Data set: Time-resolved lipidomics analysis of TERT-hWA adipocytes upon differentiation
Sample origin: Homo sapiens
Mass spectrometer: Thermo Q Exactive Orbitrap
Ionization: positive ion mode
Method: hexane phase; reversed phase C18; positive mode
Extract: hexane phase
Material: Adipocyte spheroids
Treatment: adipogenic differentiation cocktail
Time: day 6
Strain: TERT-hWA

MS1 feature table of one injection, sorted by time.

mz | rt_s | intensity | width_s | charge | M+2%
692.782 | 1987 | 1.4e4 | 38 | - | -
636.764 | 1987 | 1.2e4 | 19 | - | -
377.842 | 1987 | 1.2e4 | 38 | - | -
404.848 | 1987 | 1.2e4 | 33 | - | -
828.757 | 1987 | 1.1e4 | 14 | - | -
472.836 | 1987 | 1.1e4 | 19 | - | -
522.772 | 1987 | 1.1e4 | 27 | - | -
606.867 | 1987 | 1.0e4 | 14 | - | -
376.835 | 1987 | 1.0e4 | 25 | - | -
718.778 | 1987 | 1.0e4 | 19 | - | -
434.796 | 1987 | 9.9e3 | 25 | - | -
445.830 | 1987 | 9.6e3 | 16 | - | -
280.176 | 1987 | 9.1e3 | 33 | - | -
680.810 | 1987 | 8.3e3 | 16 | - | -
420.834 | 1990 | 2.8e4 | 33 | - | -
386.796 | 1990 | 1.5e4 | 79 | - | -
538.879 | 1990 | 1.2e4 | 47 | - | -
280.899 | 1990 | 1.2e4 | 44 | - | -
776.749 | 1990 | 1.1e4 | 22 | - | -
656.748 | 1990 | 1.1e4 | 25 | - | -
470.892 | 1993 | 1.6e4 | 74 | - | -
351.855 | 1993 | 1.2e4 | 49 | - | -
408.860 | 1993 | 1.2e4 | 33 | - | -
698.736 | 1993 | 1.1e4 | 22 | - | -
658.706 | 1993 | 8.6e3 | 14 | - | -
352.846 | 1996 | 4.2e4 | 52 | - | -
472.796 | 1996 | 1.5e4 | 44 | - | -
334.916 | 1996 | 1.4e4 | 82 | - | -
612.823 | 1996 | 1.3e4 | 44 | - | -
309.855 | 1996 | 1.1e4 | 27 | - | -
714.719 | 1996 | 1.1e4 | 49 | - | -
354.843 | 1996 | 8.1e3 | 14 | - | -
646.730 | 1998 | 1.2e4 | 79 | - | -
285.891 | 1998 | 1.1e4 | 49 | - | -
283.867 | 1998 | 1.0e4 | 74 | - | -
696.787 | 1998 | 1.0e4 | 33 | - | -
270.207 | 1998 | 9.4e3 | 41 | - | -
526.767 | 1998 | 8.2e3 | 49 | - | -
254.176 | 1998 | 7.7e3 | 19 | - | -
330.864 | 2001 | 3.3e4 | 60 | - | -
270.972 | 2001 | 2.9e4 | 60 | - | -
476.849 | 2001 | 1.7e4 | 52 | - | -
544.834 | 2001 | 1.5e4 | 85 | - | -
482.804 | 2001 | 1.1e4 | 33 | - | -
256.088 | 2001 | 1.0e4 | 55 | - | -
404.808 | 2001 | 9.9e3 | 36 | - | -
251.941 | 2001 | 9.3e3 | 33 | - | -
381.899 | 2001 | 8.8e3 | 27 | - | -
420.901 | 2001 | 8.5e3 | 16 | - | -
402.903 | 2004 | 2.0e4 | 63 | - | -
265.144 | 2004 | 9.4e3 | 11 | - | -
497.833 | 2004 | 9.4e3 | 30 | - | -
341.978 | 2004 | 8.6e3 | 22 | - | -
380.265 | 2004 | 7.9e3 | 25 | - | -
686.765 | 2007 | 7.5e3 | 22 | - | -
364.863 | 2009 | 8.6e3 | 16 | - | -
496.769 | 2012 | 1.5e4 | 79 | - | -
442.884 | 2012 | 8.9e3 | 22 | - | -
296.875 | 2012 | 8.6e3 | 41 | - | -
330.020 | 2012 | 8.1e3 | 38 | - | -
640.714 | 2012 | 7.2e3 | 19 | - | -
622.739 | 2015 | 1.4e4 | 71 | - | -
258.930 | 2015 | 1.3e4 | 63 | - | -
688.683 | 2015 | 8.7e3 | 30 | - | -
316.929 | 2015 | 8.6e3 | 25 | - | -
491.813 | 2017 | 1.0e4 | 27 | - | -
618.776 | 2017 | 9.2e3 | 41 | - | -
414.776 | 2017 | 9.1e3 | 36 | - | -
594.716 | 2020 | 7.6e3 | 38 | - | -
518.752 | 2023 | 2.1e4 | 79 | - | -
292.943 | 2023 | 1.4e4 | 88 | - | -
634.758 | 2023 | 1.3e4 | 90 | - | -
315.909 | 2023 | 1.2e4 | 60 | - | -
556.708 | 2023 | 1.1e4 | 74 | - | -
572.728 | 2023 | 9.5e3 | 19 | - | -
255.945 | 2023 | 8.0e3 | 22 | - | -
356.244 | 2023 | 7.4e3 | 25 | - | -
439.830 | 2026 | 1.5e4 | 79 | - | -
638.702 | 2026 | 1.2e4 | 55 | - | -
329.889 | 2026 | 1.1e4 | 68 | - | -
360.906 | 2026 | 9.9e3 | 82 | - | -
372.239 | 2026 | 7.8e3 | 33 | - | -
403.833 | 2026 | 7.5e3 | 22 | - | -
566.771 | 2029 | 1.6e4 | 74 | - | -
498.783 | 2029 | 1.4e4 | 88 | - | -
342.963 | 2029 | 1.2e4 | 79 | - | -
660.685 | 2029 | 1.1e4 | 63 | - | -
376.821 | 2029 | 1.1e4 | 55 | - | -
702.744 | 2029 | 1.0e4 | 85 | - | -
644.774 | 2029 | 9.0e3 | 27 | - | -
417.848 | 2031 | 2.3e4 | 82 | - | -
416.908 | 2031 | 1.4e4 | 69 | - | -
624.733 | 2031 | 1.0e4 | 63 | - | -
455.802 | 2034 | 1.1e4 | 38 | - | -
526.729 | 2034 | 9.3e3 | 63 | - | -
504.747 | 2034 | 9.2e3 | 38 | - | -
324.202 | 2034 | 7.4e3 | 25 | - | -
525.865 | 2037 | 1.9e4 | 101 | - | -
338.925 | 2037 | 1.6e4 | 85 | - | -
279.033 | 2037 | 1.5e4 | 98 | - | -
337.891 | 2037 | 1.1e4 | 36 | - | -
298.202 | 2037 | 1.0e4 | 77 | - | -
446.766 | 2037 | 1.0e4 | 74 | - | -
260.002 | 2037 | 9.8e3 | 41 | - | -
363.870 | 2037 | 9.3e3 | 27 | - | -
726.631 | 2039 | 1.4e4 | 71 | - | -
389.947 | 2039 | 1.0e4 | 49 | - | -
282.906 | 2042 | 1.4e4 | 85 | - | -
550.787 | 2042 | 1.1e4 | 98 | - | -
356.849 | 2042 | 1.1e4 | 47 | - | -
398.802 | 2045 | 2.7e4 | 93 | - | -
578.691 | 2045 | 1.3e4 | 88 | - | -
385.813 | 2045 | 1.0e4 | 38 | - | -
364.862 | 2045 | 9.5e3 | 25 | - | -
338.218 | 2045 | 8.8e3 | 57 | - | -
325.897 | 2048 | 1.1e4 | 74 | - | -
342.228 | 2048 | 1.1e4 | 57 | - | -
282.208 | 2048 | 8.8e3 | 79 | - | -
698.734 | 2048 | 8.7e3 | 38 | - | -
278.197 | 2048 | 8.7e3 | 30 | - | -
433.820 | 2053 | 1.1e4 | 74 | - | -
600.673 | 2053 | 1.1e4 | 63 | - | -
338.254 | 2053 | 1.0e4 | 74 | - | -
428.778 | 2053 | 9.9e3 | 71 | - | -
516.699 | 2053 | 8.5e3 | 19 | - | -
316.929 | 2053 | 7.9e3 | 16 | - | -
464.287 | 2056 | 9.8e3 | 69 | - | -
315.273 | 2056 | 9.6e3 | 69 | - | -
368.265 | 2059 | 1.1e4 | 101 | - | -
293.211 | 2059 | 9.8e3 | 77 | - | -
409.849 | 2061 | 9.6e3 | 52 | - | -
404.302 | 2064 | 9.0e3 | 27 | - | -
370.819 | 2067 | 1.3e4 | 71 | - | -
428.797 | 2067 | 9.9e3 | 25 | - | -
388.343 | 2067 | 9.5e3 | 22 | - | -
302.269 | 2067 | 8.4e3 | 52 | - | -
558.799 | 2067 | 8.4e3 | 27 | - | -
582.743 | 2070 | 1.0e4 | 68 | - | -
476.840 | 2070 | 8.6e3 | 38 | - | -
514.755 | 2075 | 1.2e4 | 88 | - | -
402.249 | 2075 | 1.1e4 | 88 | - | -
526.728 | 2075 | 1.1e4 | 14 | - | -
336.852 | 2075 | 8.3e3 | 33 | - | -
270.972 | 2078 | 1.1e4 | 14 | - | -
358.223 | 2078 | 1.0e4 | 104 | - | -
574.731 | 2078 | 8.1e3 | 19 | - | -
511.779 | 2083 | 9.2e3 | 33 | - | -
262.202 | 2086 | 9.2e3 | 24 | - | -
